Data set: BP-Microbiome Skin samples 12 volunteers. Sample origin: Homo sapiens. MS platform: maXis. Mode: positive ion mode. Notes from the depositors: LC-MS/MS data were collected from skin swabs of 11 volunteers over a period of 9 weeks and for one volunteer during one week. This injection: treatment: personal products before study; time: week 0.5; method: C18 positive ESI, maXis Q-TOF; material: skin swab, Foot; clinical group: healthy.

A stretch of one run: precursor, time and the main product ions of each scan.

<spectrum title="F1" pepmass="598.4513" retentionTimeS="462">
<m_z>87.051 90.982 113.138 133.086 145.120 146.126 180.987 181.083 182.109 207.136 215.129 219.004 244.999 262.994 265.053 290.896 311.315 330.855 409.337 433.689 499.228 545.258 563.393 578.599 579.348 581.455 595.397 596.428</m_z>
<RelativeIntensity>63.9 52.9 57.1 59.7 50.4 52.9 37.0 33.6 41.2 51.3 44.5 39.5 45.4 37.0 40.3 37.0 42.9 33.6 42.0 40.3 40.3 40.3 52.9 36.1 45.4 100.0 42.9 35.3</RelativeIntensity>
</spectrum>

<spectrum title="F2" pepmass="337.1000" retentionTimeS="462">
<m_z>80.945 82.106 134.019 134.999 151.094 216.923 245.095 253.947 254.134 337.102</m_z>
<RelativeIntensity>33.1 30.1 40.5 40.5 39.3 32.5 28.8 28.2 19.6 100.0</RelativeIntensity>
</spectrum>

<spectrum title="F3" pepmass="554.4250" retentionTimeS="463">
<m_z>89.062 115.961 125.120 134.090 139.144 158.962 164.104 177.111 216.129 229.920 240.961 289.162 292.237 301.269 327.195 332.945 358.347 364.002 377.205 389.109 431.968 476.333 509.401 522.421 537.437 538.431 552.456 554.420</m_z>
<RelativeIntensity>19.7 13.7 17.4 17.7 16.2 19.1 19.7 16.5 17.7 14.8 17.4 14.0 15.1 14.5 13.7 17.7 18.2 17.4 13.7 14.2 17.4 18.5 23.4 15.1 14.0 17.7 14.2 100.0</RelativeIntensity>
</spectrum>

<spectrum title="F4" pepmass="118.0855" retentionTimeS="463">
<m_z>103.143 116.354 118.088</m_z>
<RelativeIntensity>22.7 27.1 100.0</RelativeIntensity>
</spectrum>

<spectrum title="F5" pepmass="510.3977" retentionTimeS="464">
<m_z>117.090 133.087 161.093 177.108 226.951 245.148 271.150 283.173 283.237 287.171 299.286 326.207 344.196 362.226 371.256 378.295 391.375 399.721 451.310 459.144 464.844 465.378 466.379 466.428 467.068 471.378 493.403 510.398</m_z>
<RelativeIntensity>16.7 28.1 16.4 15.7 13.0 17.4 6.7 16.4 19.7 16.1 15.1 13.0 18.1 16.4 14.1 13.0 6.7 13.7 11.7 10.4 17.1 37.1 12.4 12.0 11.4 19.7 20.1 100.0</RelativeIntensity>
</spectrum>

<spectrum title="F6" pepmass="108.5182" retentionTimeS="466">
<m_z>98.013 98.510</m_z>
<RelativeIntensity>100.0 41.2</RelativeIntensity>
</spectrum>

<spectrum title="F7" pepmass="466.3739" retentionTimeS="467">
<m_z>80.950 82.990 89.057 117.056 133.083 195.125 205.111 206.109 239.151 267.145 284.835 302.176 328.837 329.241 365.126 371.172 399.213 399.873 407.325 409.346 421.350 422.357 423.352 431.345 449.332 449.401 451.079 466.371</m_z>
<RelativeIntensity>26.9 37.1 29.2 34.9 60.0 22.3 64.0 30.3 53.7 30.9 14.9 18.3 32.0 34.9 20.0 32.0 30.3 14.3 26.3 20.0 100.0 20.0 18.9 31.4 28.6 80.0 18.9 96.6</RelativeIntensity>
</spectrum>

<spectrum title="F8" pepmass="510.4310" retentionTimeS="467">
<m_z>139.069 175.140 188.190 211.125 225.155 227.074 227.962 271.255 311.208 364.762 365.677 371.164 371.260 372.806 382.347 391.261 421.344 444.327 465.373 484.819 492.306 493.420 494.413 508.372 510.424</m_z>
<RelativeIntensity>20.2 31.6 43.0 50.0 42.1 44.7 45.6 26.3 43.0 32.4 29.0 52.6 43.0 23.7 20.2 14.0 34.2 36.0 12.3 30.7 34.2 50.9 34.2 17.5 100.0</RelativeIntensity>
</spectrum>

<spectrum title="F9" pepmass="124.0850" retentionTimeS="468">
<m_z>87.944 124.086</m_z>
<RelativeIntensity>17.4 100.0</RelativeIntensity>
</spectrum>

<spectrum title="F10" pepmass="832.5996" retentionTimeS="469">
<m_z>105.054 145.100 161.098 189.110 205.097 211.174 217.082 219.155 237.129 297.261 332.032 338.826 357.287 371.241 409.845 414.846 469.296 547.326 548.307 561.381 565.331 573.085 581.641 622.418 691.583 768.485 779.824 795.664</m_z>
<RelativeIntensity>67.2 77.1 80.0 80.0 74.3 75.7 92.9 72.8 60.0 95.7 60.0 74.3 64.3 78.6 64.3 67.2 72.8 62.9 61.4 67.2 100.0 74.3 74.3 70.0 72.8 64.3 80.0 72.8</RelativeIntensity>
</spectrum>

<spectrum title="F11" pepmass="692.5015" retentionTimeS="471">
<m_z>135.103 137.093 189.154 191.106 191.147 213.111 263.176 275.198 283.267 288.129 297.257 305.207 492.289 494.205 508.323 512.779 529.753 563.054 621.644 626.616 627.472 655.460 657.472 664.956 689.012 689.289 689.963 692.501</m_z>
<RelativeIntensity>18.9 15.3 14.0 13.7 12.1 20.0 21.1 11.8 15.3 13.4 15.3 11.2 11.2 15.3 14.0 14.5 12.3 12.1 12.9 10.7 11.5 10.4 12.9 11.0 11.8 11.0 18.1 100.0</RelativeIntensity>
</spectrum>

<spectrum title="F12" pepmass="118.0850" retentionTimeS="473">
<m_z>100.049 100.109 113.085 118.085</m_z>
<RelativeIntensity>17.7 4.4 15.1 100.0</RelativeIntensity>
</spectrum>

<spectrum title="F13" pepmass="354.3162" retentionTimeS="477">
<m_z>97.097 146.889 226.951 237.040 288.919 295.860 313.310 314.293 319.296 328.884 331.301 332.299 337.308 338.417 349.216 349.320 354.316</m_z>
<RelativeIntensity>51.7 26.3 34.7 29.7 44.9 38.1 23.7 31.3 26.3 21.2 89.8 41.5 22.9 46.6 23.7 34.7 100.0</RelativeIntensity>
</spectrum>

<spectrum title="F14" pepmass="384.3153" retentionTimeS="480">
<m_z>80.947 181.945 199.147 205.013 245.102 260.137 261.084 270.100 281.136 287.107 309.057 321.317 325.188 328.228 339.155 340.298 341.175 354.002 355.927 359.190 360.189 365.362 367.367 368.389 375.216 380.006 381.247 384.317</m_z>
<RelativeIntensity>41.5 21.6 16.4 31.6 21.1 21.1 22.8 18.7 38.0 33.9 14.0 33.3 38.0 34.5 22.8 6.4 25.7 42.7 33.9 24.6 37.4 29.2 32.8 39.8 27.5 13.5 28.1 100.0</RelativeIntensity>
</spectrum>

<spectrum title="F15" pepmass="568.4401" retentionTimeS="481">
<m_z>135.119 149.126 158.117 177.114 181.155 209.116 255.992 264.267 265.257 266.265 271.261 273.009 301.271 324.171 341.311 388.929 409.313 489.311 493.277 523.420 524.008 540.015 550.506 551.379 551.435 551.470 565.359 568.445</m_z>
<RelativeIntensity>17.1 24.6 17.1 25.0 19.3 28.1 21.1 21.5 17.1 21.5 17.5 21.9 21.9 21.5 24.1 18.4 19.3 19.7 17.5 28.1 18.9 21.1 22.4 17.5 18.9 20.6 17.1 100.0</RelativeIntensity>
</spectrum>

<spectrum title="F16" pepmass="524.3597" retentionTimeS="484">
<m_z>113.136 133.093 139.144 161.080 177.111 206.128 218.146 221.140 262.123 267.086 285.268 311.162 313.279 337.853 381.328 390.938 404.333 418.803 425.342 435.376 479.405 483.362 489.395 509.435 521.336 521.369 522.358 522.395</m_z>
<RelativeIntensity>46.4 44.3 53.6 84.6 57.7 46.4 56.7 51.6 53.6 55.7 50.5 58.8 67.0 50.5 61.9 54.7 43.3 58.8 52.6 49.5 49.5 47.4 49.5 45.4 85.6 69.1 100.0 59.8</RelativeIntensity>
</spectrum>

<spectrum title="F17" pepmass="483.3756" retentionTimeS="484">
<m_z>82.013 97.103 107.083 133.068 133.084 137.972 140.006 171.096 185.145 220.930 271.065 310.831 339.254 340.856 373.316 381.325 419.910 437.382 438.734 445.434 479.053 480.395 481.355 483.369</m_z>
<RelativeIntensity>27.3 55.6 48.7 34.2 34.2 35.0 68.4 31.6 47.9 36.7 51.3 33.3 27.3 37.6 32.5 33.3 13.7 56.4 38.5 64.9 28.2 41.9 87.2 100.0</RelativeIntensity>
</spectrum>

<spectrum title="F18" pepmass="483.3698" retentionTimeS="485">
<m_z>111.115 114.087 123.123 125.096 139.158 141.112 169.012 171.099 184.893 195.120 227.131 239.149 242.841 257.151 269.245 285.332 301.288 354.769 403.215 409.160 435.360 464.087 466.381 480.389 481.362 481.428 481.816 483.372</m_z>
<RelativeIntensity>24.5 26.9 23.7 35.2 29.6 17.0 15.4 43.1 18.6 13.8 21.7 19.0 15.0 17.0 15.4 19.8 14.6 17.4 17.8 15.8 17.4 17.8 28.1 30.4 31.2 17.8 24.1 100.0</RelativeIntensity>
</spectrum>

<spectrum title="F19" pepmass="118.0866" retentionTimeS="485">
<m_z>110.139 110.812 118.085</m_z>
<RelativeIntensity>16.8 8.9 100.0</RelativeIntensity>
</spectrum>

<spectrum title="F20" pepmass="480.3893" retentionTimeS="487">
<m_z>83.098 89.059 95.088 109.069 137.095 155.067 174.990 184.896 211.243 236.217 239.138 252.884 257.786 336.940 344.990 352.187 356.836 382.331 396.196 410.307 435.379 436.376 443.297 463.397 478.323 478.353 480.384</m_z>
<RelativeIntensity>41.9 29.9 29.1 13.7 31.6 44.4 33.3 51.3 35.9 26.5 32.5 26.5 40.2 25.6 47.0 5.1 42.7 27.3 21.4 29.1 53.9 53.0 18.8 57.3 28.2 12.0 100.0</RelativeIntensity>
</spectrum>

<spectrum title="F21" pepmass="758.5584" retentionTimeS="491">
<m_z>138.910 168.042 177.116 205.105 226.950 242.844 246.982 253.217 290.215 299.293 310.211 330.830 379.259 429.283 438.363 497.383 591.545 592.323 618.308 627.542 646.336 680.481 687.432 687.479 711.427 716.447 740.441 755.556</m_z>
<RelativeIntensity>100.0 67.5 70.0 66.3 93.8 60.0 58.7 55.0 76.2 57.5 62.5 63.7 61.3 57.5 60.0 68.7 60.0 78.7 58.7 96.2 63.7 76.2 70.0 62.5 70.0 58.7 57.5 57.5</RelativeIntensity>
</spectrum>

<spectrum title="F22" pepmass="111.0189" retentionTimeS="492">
<m_z>99.510 100.008 100.507 108.516 109.021</m_z>
<RelativeIntensity>54.8 50.8 29.0 100.0 61.3</RelativeIntensity>
</spectrum>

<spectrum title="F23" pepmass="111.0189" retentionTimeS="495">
<m_z>92.927 97.007 99.018 101.010 101.116 106.016 108.013 109.017</m_z>
<RelativeIntensity>37.7 85.5 100.0 98.5 59.4 89.8 91.3 78.3</RelativeIntensity>
</spectrum>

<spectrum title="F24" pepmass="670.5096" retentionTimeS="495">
<m_z>101.060 133.085 135.105 139.116 140.918 149.097 157.116 177.108 186.123 189.107 198.116 226.960 261.103 266.853 341.186 381.279 396.932 413.208 422.420 447.278 495.355 499.318 571.739 625.492 667.450 667.974 668.467 670.507</m_z>
<RelativeIntensity>28.1 38.6 18.1 17.7 23.5 21.4 18.5 19.8 28.6 24.8 17.2 18.1 17.7 17.2 20.6 18.1 21.0 19.8 20.6 16.8 18.1 20.6 16.8 17.2 21.0 17.2 23.1 100.0</RelativeIntensity>
</spectrum>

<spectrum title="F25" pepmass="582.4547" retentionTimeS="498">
<m_z>89.064 123.081 127.141 129.054 132.990 133.087 140.070 159.116 178.118 184.076 205.185 221.140 236.037 242.848 249.152 252.885 257.245 295.922 311.140 325.231 329.699 397.368 438.838 494.408 534.716 549.411 550.404 582.452</m_z>
<RelativeIntensity>22.9 23.2 12.3 17.8 18.3 13.2 21.5 15.2 12.3 12.6 12.3 18.6 11.7 16.6 14.9 17.8 11.5 14.3 15.2 11.5 22.1 12.6 13.5 11.7 12.3 16.9 12.0 100.0</RelativeIntensity>
</spectrum>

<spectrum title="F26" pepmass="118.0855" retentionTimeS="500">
<m_z>110.879 114.955 118.087</m_z>
<RelativeIntensity>20.1 25.0 100.0</RelativeIntensity>
</spectrum>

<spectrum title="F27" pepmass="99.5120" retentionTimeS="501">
<m_z>97.007</m_z>
<RelativeIntensity>100.0</RelativeIntensity>
</spectrum>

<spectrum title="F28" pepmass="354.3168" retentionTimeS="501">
<m_z>77.018 80.945 131.088 149.095 167.105 184.888 216.921 226.954 247.973 259.810 272.211 279.256 286.831 288.152 295.269 297.202 331.294 331.303</m_z>
<RelativeIntensity>100.0 59.3 59.3 52.7 43.9 24.2 71.4 59.3 53.8 6.6 29.7 48.3 31.9 27.5 39.5 47.2 37.3 25.3</RelativeIntensity>
</spectrum>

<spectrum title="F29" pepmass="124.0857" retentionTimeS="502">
<m_z>123.087 124.035 124.085</m_z>
<RelativeIntensity>13.8 6.4 100.0</RelativeIntensity>
</spectrum>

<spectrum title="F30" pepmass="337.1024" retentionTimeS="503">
<m_z>80.943 82.948 139.106 158.972 167.148 201.866 269.848 286.898 335.292</m_z>
<RelativeIntensity>41.1 79.4 63.0 13.7 100.0 46.6 65.7 82.2 35.6</RelativeIntensity>
</spectrum>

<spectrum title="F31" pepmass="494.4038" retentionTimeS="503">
<m_z>175.972 184.064 184.888 186.886 211.240 213.163 218.129 239.150 252.805 260.830 269.972 299.372 349.907 354.848 356.261 375.204 381.814 402.747 420.688 421.386 426.737 449.384 449.458 450.392 475.383 477.362 479.397 494.400</m_z>
<RelativeIntensity>16.3 33.5 17.7 21.5 19.1 20.1 24.9 51.2 18.7 21.1 14.8 17.2 15.8 23.9 28.7 18.7 22.0 18.2 20.6 16.7 21.1 100.0 27.3 23.4 21.5 20.6 14.8 51.7</RelativeIntensity>
</spectrum>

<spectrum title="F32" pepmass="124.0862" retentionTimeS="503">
<m_z>106.181 124.086</m_z>
<RelativeIntensity>9.6 100.0</RelativeIntensity>
</spectrum>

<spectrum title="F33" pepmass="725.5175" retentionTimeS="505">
<m_z>101.070 125.094 158.094 215.146 221.107 229.143 267.112 307.186 320.825 327.206 327.296 341.340 368.816 372.180 411.383 496.886 519.263 524.841 525.356 538.685 549.597 601.488 608.473 612.051 623.583 681.228 717.990 725.518</m_z>
<RelativeIntensity>40.8 30.9 36.2 40.8 44.1 29.6 36.8 32.2 38.8 29.6 34.9 38.8 38.2 48.7 45.4 37.5 31.6 30.3 32.9 36.2 37.5 30.3 33.5 42.1 32.2 30.3 42.8 100.0</RelativeIntensity>
</spectrum>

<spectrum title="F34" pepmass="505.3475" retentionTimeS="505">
<m_z>109.058 120.093 135.004 184.891 189.085 243.154 244.847 253.872 281.229 296.802 306.907 310.852 310.922 316.821 352.810 354.889 369.790 388.858 391.859 423.306 426.798 433.217 444.796 459.085 485.182 489.812 503.341 505.345</m_z>
<RelativeIntensity>18.8 21.8 11.6 17.7 14.3 13.0 14.0 11.6 17.4 10.9 10.6 16.0 20.8 9.9 20.1 12.6 17.1 16.4 15.4 11.6 19.1 21.2 13.6 12.3 11.9 8.2 14.0 100.0</RelativeIntensity>
</spectrum>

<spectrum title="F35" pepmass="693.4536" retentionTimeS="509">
<m_z>101.108 113.060 140.147 171.104 183.138 193.087 195.145 211.151 215.138 216.137 225.110 227.130 238.966 239.230 328.761 386.881 437.228 438.243 447.297 451.311 505.342 552.453 630.464 671.869 691.122 691.435 691.481 693.457</m_z>
<RelativeIntensity>8.1 6.0 6.3 7.0 9.0 8.7 6.6 6.5 7.5 7.1 6.0 6.5 7.5 6.6 7.1 8.5 11.5 6.4 7.2 7.8 7.5 7.2 6.2 6.8 8.3 10.4 9.1 100.0</RelativeIntensity>
</spectrum>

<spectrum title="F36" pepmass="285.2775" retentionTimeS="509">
<m_z>85.096 86.104 95.082 101.058 103.077 111.982 125.099 138.844 161.128 256.887 285.275</m_z>
<RelativeIntensity>31.7 29.8 32.3 28.0 25.5 36.0 54.6 50.9 31.7 24.2 100.0</RelativeIntensity>
</spectrum>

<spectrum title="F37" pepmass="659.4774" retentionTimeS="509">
<m_z>108.083 123.114 127.146 133.082 153.075 189.159 201.164 205.188 215.150 233.187 251.130 254.094 263.228 291.198 319.225 320.872 380.278 407.200 413.252 438.655 482.296 639.963 641.480 650.952 654.447 656.461 657.514 659.485</m_z>
<RelativeIntensity>29.2 35.7 36.8 40.9 30.4 39.2 40.4 28.7 43.8 36.8 28.1 25.7 25.7 39.2 26.9 36.8 33.9 36.3 26.9 32.7 32.7 31.0 26.3 30.4 38.6 34.5 26.9 100.0</RelativeIntensity>
</spectrum>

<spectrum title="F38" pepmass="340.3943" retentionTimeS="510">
<m_z>123.116 139.081 151.075 162.912 163.079 180.923 221.986 279.160 323.327 325.285 338.110 340.391</m_z>
<RelativeIntensity>20.7 30.1 35.2 14.0 32.6 31.6 26.4 18.7 17.1 5.2 22.8 100.0</RelativeIntensity>
</spectrum>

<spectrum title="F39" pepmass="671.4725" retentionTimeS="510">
<m_z>97.097 144.074 145.090 184.067 184.888 189.111 245.130 248.240 267.145 271.140 273.190 276.198 277.223 325.780 329.244 385.213 387.918 397.219 415.238 483.371 486.396 509.368 534.440 640.491 650.601 653.453 669.457 671.481</m_z>
<RelativeIntensity>46.6 46.6 61.0 42.4 45.8 65.2 49.1 54.2 61.9 41.5 44.1 51.7 57.6 71.2 60.2 42.4 51.7 100.0 47.5 73.7 55.1 50.0 45.8 43.2 42.4 53.4 75.4 50.0</RelativeIntensity>
</spectrum>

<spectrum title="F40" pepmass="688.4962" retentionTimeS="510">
<m_z>99.080 149.139 184.890 197.127 199.058 203.174 227.127 280.827 295.109 342.193 397.225 398.225 399.237 413.218 415.228 415.341 449.320 465.176 473.297 504.663 551.403 577.434 618.719 640.080 671.555 673.478 682.392 688.503</m_z>
<RelativeIntensity>37.3 35.3 36.0 30.0 39.3 34.7 100.0 30.7 36.7 34.0 42.7 44.0 36.7 35.3 82.0 41.3 31.3 31.3 30.7 30.7 30.0 44.0 36.7 32.0 30.7 34.7 38.0 30.0</RelativeIntensity>
</spectrum>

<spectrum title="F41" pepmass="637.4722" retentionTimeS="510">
<m_z>109.007 125.134 133.084 144.074 145.102 199.125 217.155 231.091 231.167 234.190 240.105 243.943 282.819 297.241 342.337 359.236 367.318 451.303 503.811 559.386 585.921 617.429 622.027 628.945 629.462 629.945 631.458 637.467</m_z>
<RelativeIntensity>52.7 53.5 49.6 43.4 39.5 62.0 40.3 44.2 52.7 35.7 48.1 48.1 38.0 38.0 43.4 46.5 54.2 43.4 45.0 36.4 43.4 41.1 50.4 50.4 50.4 48.8 43.4 100.0</RelativeIntensity>
</spectrum>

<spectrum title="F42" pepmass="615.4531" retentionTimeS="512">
<m_z>89.060 102.068 133.083 141.166 155.099 173.131 203.168 221.143 239.172 265.160 287.118 295.058 320.189 327.280 334.303 377.801 382.751 410.763 441.378 449.314 469.309 472.286 597.583 606.945 607.442 609.928 613.471 615.459</m_z>
<RelativeIntensity>51.7 37.9 73.1 42.1 43.5 43.5 44.1 42.1 43.5 44.1 42.1 42.1 37.9 37.9 44.8 47.6 37.9 39.3 38.6 43.5 41.4 44.8 49.0 100.0 38.6 41.4 53.8 76.6</RelativeIntensity>
</spectrum>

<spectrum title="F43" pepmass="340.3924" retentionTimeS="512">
<m_z>132.986 185.191 204.073 253.090 254.944 296.326 298.307 321.834 325.195 338.101 340.394</m_z>
<RelativeIntensity>17.7 17.3 15.0 15.0 16.4 11.9 4.9 19.9 5.8 21.7 100.0</RelativeIntensity>
</spectrum>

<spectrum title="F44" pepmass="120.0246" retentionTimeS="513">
<m_z>99.509 108.518</m_z>
<RelativeIntensity>41.4 100.0</RelativeIntensity>
</spectrum>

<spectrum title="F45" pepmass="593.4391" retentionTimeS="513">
<m_z>133.089 141.161 179.117 184.891 184.972 187.133 283.173 294.972 309.326 320.861 340.206 353.131 374.835 388.325 399.348 411.359 450.774 456.835 480.739 502.775 574.547 584.928 585.421 586.434 586.912 587.398 591.424 593.436</m_z>
<RelativeIntensity>67.0 54.2 41.3 52.3 43.1 57.8 61.5 56.9 50.4 42.2 52.3 40.4 41.3 49.5 45.9 40.4 60.5 41.3 46.8 76.1 44.9 100.0 51.4 52.3 55.0 51.4 47.7 76.1</RelativeIntensity>
</spectrum>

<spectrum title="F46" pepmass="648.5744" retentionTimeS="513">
<m_z>181.083 184.884 205.105 221.134 227.197 236.165 255.224 269.243 270.254 335.369 349.264 352.806 403.322 406.984 447.715 463.397 467.399 471.335 494.350 507.431 525.096 534.339 555.387 581.381 606.726 614.374 633.477 646.497</m_z>
<RelativeIntensity>35.9 80.0 33.8 30.3 36.5 40.0 56.5 100.0 33.1 44.1 28.3 37.2 34.5 40.7 32.4 32.4 28.3 31.0 32.4 31.0 33.1 28.3 33.1 38.6 30.3 31.0 33.1 29.0</RelativeIntensity>
</spectrum>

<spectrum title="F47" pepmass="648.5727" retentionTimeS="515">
<m_z>191.177 223.143 237.184 241.233 255.229 256.238 269.237 270.260 284.268 285.819 327.159 338.266 414.295 429.365 445.401 446.694 460.825 508.372 511.708 520.188 571.825 579.466 580.141 582.086 637.662 646.442 646.578 648.567</m_z>
<RelativeIntensity>46.6 38.4 36.1 55.6 79.7 43.6 43.6 36.1 31.6 32.3 53.4 42.1 31.6 30.8 36.8 38.4 47.4 41.4 33.8 36.1 37.6 39.8 31.6 42.8 33.1 31.6 34.6 100.0</RelativeIntensity>
</spectrum>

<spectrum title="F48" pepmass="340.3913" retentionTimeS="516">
<m_z>80.947 138.903 151.148 162.910 190.897 198.030 203.066 209.228 223.161 252.891 277.909 294.860 302.815 312.063 333.820 337.112 338.284 338.346 340.396</m_z>
<RelativeIntensity>24.5 27.9 33.8 37.7 12.7 20.1 24.5 20.6 27.0 12.3 21.1 20.6 16.7 33.8 19.1 18.6 22.1 11.8 100.0</RelativeIntensity>
</spectrum>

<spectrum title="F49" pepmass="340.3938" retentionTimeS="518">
<m_z>184.057 228.205 236.960 340.391</m_z>
<RelativeIntensity>11.1 17.5 17.8 100.0</RelativeIntensity>
</spectrum>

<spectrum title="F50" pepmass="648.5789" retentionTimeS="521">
<m_z>98.983 140.068 173.084 181.073 189.124 199.135 216.918 227.202 255.229 261.120 269.251 273.184 274.111 302.816 305.193 370.797 413.253 443.310 479.359 543.792 549.612 580.482 613.435 641.428 645.948 646.645 646.781 648.575</m_z>
<RelativeIntensity>30.6 36.3 38.8 38.2 42.0 42.7 41.4 38.2 100.0 29.9 34.4 28.7 31.2 28.0 28.0 30.6 31.2 26.1 33.1 33.1 29.9 34.4 28.7 33.1 35.0 26.1 28.0 79.0</RelativeIntensity>
</spectrum>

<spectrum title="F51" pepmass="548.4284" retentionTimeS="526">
<m_z>81.031 115.111 116.114 128.950 173.159 174.891 226.949 233.184 251.931 252.841 283.261 293.159 298.738 310.835 330.234 378.818 391.073 402.765 430.162 456.789 501.356 503.691 528.437 534.643 545.365 545.890 546.415 546.494</m_z>
<RelativeIntensity>50.0 100.0 43.7 40.6 63.6 61.4 36.4 39.6 59.4 45.8 66.7 57.3 61.4 37.5 66.7 57.3 63.6 39.6 40.6 60.4 40.6 57.3 63.6 51.0 37.5 54.2 53.1 37.5</RelativeIntensity>
</spectrum>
